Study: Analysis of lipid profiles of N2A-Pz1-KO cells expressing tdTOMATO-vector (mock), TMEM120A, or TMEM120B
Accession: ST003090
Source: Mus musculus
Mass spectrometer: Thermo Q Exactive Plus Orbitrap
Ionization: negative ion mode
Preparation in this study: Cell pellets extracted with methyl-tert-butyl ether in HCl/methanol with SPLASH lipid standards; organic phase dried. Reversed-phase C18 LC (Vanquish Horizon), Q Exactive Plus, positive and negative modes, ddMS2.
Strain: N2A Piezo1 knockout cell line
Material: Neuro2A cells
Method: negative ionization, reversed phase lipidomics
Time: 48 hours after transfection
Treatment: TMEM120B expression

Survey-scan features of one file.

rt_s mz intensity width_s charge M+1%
609 668.3153 1.8e5 12 1 40
609 750.3216 8.0e4 12 - -
609 710.4260 5.9e4 10 - -
609 439.2831 9.1e4 16 - -
609 580.3255 6.5e4 12 1 43
609 566.3469 5.5e4 10 - -
610 546.3173 8.0e4 11 1 32
610 825.4789 4.9e4 16 - -
610 698.2877 3.2e5 11 1 37
610 671.2672 1.4e5 11 - -
610 594.3410 1.2e5 11 1 33
611 341.2695 8.0e4 12 - -
611 358.2961 1.3e5 12 1 24
611 738.4567 1.1e5 10 1 36
611 497.3247 6.9e4 12 1 29
611 673.2654 4.8e4 7 - -
612 740.4729 1.5e5 21 1 43
612 757.3302 7.0e4 12 1 49
612 627.3515 9.4e4 8 - -
612 467.3379 6.3e4 13 1 33
612 681.2976 5.5e4 11 - -
612 672.2705 5.3e4 10 - -
612 449.0417 5.0e4 19 - -
612 321.2046 4.8e4 16 - -
613 240.2051 2.1e5 12 - -
613 799.4635 1.0e5 11 1 46
613 461.2908 3.1e5 11 1 25
613 381.3373 8.2e4 11 - -
613 215.1289 7.1e4 11 - -
614 223.0200 3.6e5 43 - -
615 345.2260 1.3e5 11 - -
615 413.2464 6.5e4 9 1 32
616 461.3118 4.9e4 18 - -
616 554.3827 1.9e5 9 1 30
616 323.2202 7.8e4 10 1 24
616 303.2348 7.6e4 10 - -
616 1027.6762 7.3e4 7 1 45
616 447.3327 6.8e4 15 1 28
616 252.2050 6.1e4 22 - -
616 233.0454 5.6e4 13 - -
617 554.3254 3.7e5 14 1 31
617 221.0232 2.0e5 29 1 10
617 552.3303 1.9e5 12 - -
617 347.2416 1.8e5 11 1 21
617 346.2453 9.2e4 10 - -
617 344.2296 7.0e4 12 - -
617 261.0243 6.1e4 15 - -
617 558.3334 1.4e5 12 - -
617 389.2697 1.3e5 26 - -
617 569.3658 1.2e5 11 - -
617 275.2015 9.6e4 15 - -
618 828.3884 1.5e5 10 1 49
618 382.2962 9.5e4 10 - -
618 645.3969 5.7e4 8 - -
618 233.0453 5.5e4 4 - -
618 220.0268 2.7e5 23 - -
618 508.3405 1.6e5 11 1 23
618 1105.7450 1.5e5 8 1 69
618 433.3171 1.3e5 10 1 22
618 585.3517 1.0e5 11 1 31
618 596.3563 6.6e4 12 1 49
618 1187.7459 5.1e4 6 1 48
619 568.3621 3.4e5 11 - -
619 732.3691 5.5e4 10 - -
619 391.2508 5.0e4 13 - -
619 724.4414 2.2e5 12 1 39
619 653.3666 7.1e4 10 - -
619 553.3336 5.8e4 11 - -
619 640.3360 5.3e4 10 - -
620 644.3931 1.2e5 11 - -
620 650.3651 8.1e4 10 1 34
620 495.3089 7.0e4 14 - -
620 726.3972 6.9e4 9 - -
620 610.3727 5.1e4 7 - -
621 632.3935 1.0e5 18 - -
621 910.3927 7.3e4 11 - -
622 206.0070 9.6e4 45 1 18
622 265.0481 6.1e4 30 - -
622 766.4900 5.9e4 30 - -
622 490.3465 5.3e4 13 - -
622 221.0241 1.7e5 2 - -
622 233.0453 6.7e4 3 - -
623 692.4520 1.0e5 9 1 40
623 444.3152 5.0e4 9 - -
623 1003.6764 9.6e4 7 1 68
623 452.3146 7.9e4 9 - -
623 564.3443 6.9e4 11 - -
623 401.2908 5.7e4 12 - -
624 482.3156 3.7e5 11 1 13
624 489.3431 1.9e5 14 - -
624 387.0038 4.9e4 30 - -
624 578.3463 2.3e5 17 - -
624 644.3156 2.0e5 11 1 25
624 233.0817 8.3e4 49 - -
624 726.3197 7.4e4 10 - -
624 1030.6947 7.1e4 11 - -
624 604.3616 6.6e4 20 1 37
625 239.0338 9.0e4 71 - -
625 836.4941 7.0e4 13 1 53
626 691.4009 1.4e5 15 - -
626 342.2470 1.4e5 12 1 25
626 612.3282 1.0e5 10 - -
626 584.3487 4.9e4 15 - -
626 251.2016 3.0e5 22 - -
626 563.3160 1.8e5 11 - -
626 579.3497 8.1e4 13 - -
626 384.3118 7.0e4 10 - -
627 463.3064 2.3e5 12 - -
627 518.3248 1.1e5 14 - -
627 1029.6916 1.0e5 13 - -
627 961.6302 5.8e4 6 - -
627 690.3976 3.8e5 14 - -
627 220.0275 2.0e5 3 - -
627 288.2227 9.8e4 10 - -
627 470.2545 6.1e4 14 - -
628 289.2191 3.9e5 11 1 21
628 332.2296 3.2e5 10 - -
628 433.3322 2.0e5 12 1 36
628 854.4060 5.8e4 10 - -
628 312.1791 5.6e4 9 - -
628 313.2383 1.8e5 11 - -
628 772.4018 1.4e5 12 1 33
628 306.0449 1.4e5 70 - -
628 323.1894 1.4e5 10 - -
628 287.2227 1.0e5 9 - -
628 208.9909 7.5e4 33 - -
629 221.0240 2.1e5 2 - -
629 391.2076 1.9e5 11 1 20
629 466.3020 1.0e5 13 - -
629 202.0384 4.8e4 26 - -
630 670.4085 5.5e4 13 - -
630 403.3064 1.6e5 13 - -
630 304.0522 5.7e4 64 - -
630 464.3091 5.5e4 11 - -
630 227.0929 5.3e4 9 - -
631 229.2082 1.9e5 10 - -
631 555.2137 5.4e4 10 - -
632 464.3309 2.0e5 12 1 18
632 523.3847 1.7e5 11 - -
632 439.2830 1.3e5 13 1 35
632 473.2108 9.3e4 10 1 31
632 825.4787 5.7e4 9 - -
632 406.2454 1.3e5 12 - -
632 493.3532 6.3e4 10 - -
632 618.3778 6.3e4 13 - -
633 407.2417 2.9e5 10 1 27
633 435.2579 8.3e4 10 - -
633 361.2573 6.2e4 10 - -
633 534.3561 5.6e4 15 - -
633 313.0783 9.1e4 10 - -
633 1055.7067 6.5e4 9 1 50
633 443.2799 4.9e4 11 - -
634 383.2203 1.5e5 10 - -
634 365.2463 1.1e5 11 1 31
634 524.3881 5.7e4 12 - -
635 589.3314 3.0e5 16 - -
635 652.4193 9.9e4 9 - -
635 382.2962 8.0e4 11 - -
635 382.2453 6.5e4 17 1 25
636 752.3370 1.3e5 14 - -
636 359.2202 1.1e5 11 - -
636 303.2241 7.4e4 10 - -
637 1013.6606 8.6e4 10 - -
637 899.5083 6.7e4 20 - -
637 1035.6421 5.0e4 12 - -
638 383.2417 1.4e5 16 1 25
638 233.0297 8.9e4 64 - -
638 465.2986 6.0e4 15 - -
638 650.3436 5.9e4 14 - -
638 591.3026 5.2e4 15 - -
638 670.3309 3.1e5 14 1 35
638 564.2838 6.6e4 13 - -
638 834.3389 6.1e4 10 - -
638 726.4574 4.8e4 12 - -
639 373.3070 2.2e5 14 - -
639 556.3409 2.1e5 13 1 34
639 590.3342 5.5e4 16 - -
639 574.3126 4.8e4 8 - -
640 307.0412 9.1e4 64 - -
640 490.3465 6.0e4 17 - -
640 265.2172 1.1e5 9 - -
640 311.2050 6.2e4 11 - -
640 387.3227 5.3e4 11 - -
641 217.0030 2.7e5 4 1 8
641 1015.7127 6.7e4 7 1 71
641 571.4069 5.6e4 9 - -
641 374.3104 5.2e4 13 - -
641 900.5117 4.9e4 8 - -
642 489.3431 1.7e5 12 - -
642 544.3534 6.4e4 11 - -
642 236.0415 5.0e4 49 - -
643 440.3098 1.7e5 10 - -
643 264.0336 8.6e4 46 - -
643 814.4093 6.9e4 10 - -
643 630.4141 6.6e4 10 - -
643 321.2045 6.2e4 14 - -
643 210.9866 5.3e4 26 - -
644 217.0030 2.8e5 5 - -
644 635.4122 9.6e4 11 - -
644 624.3882 2.5e5 9 - -
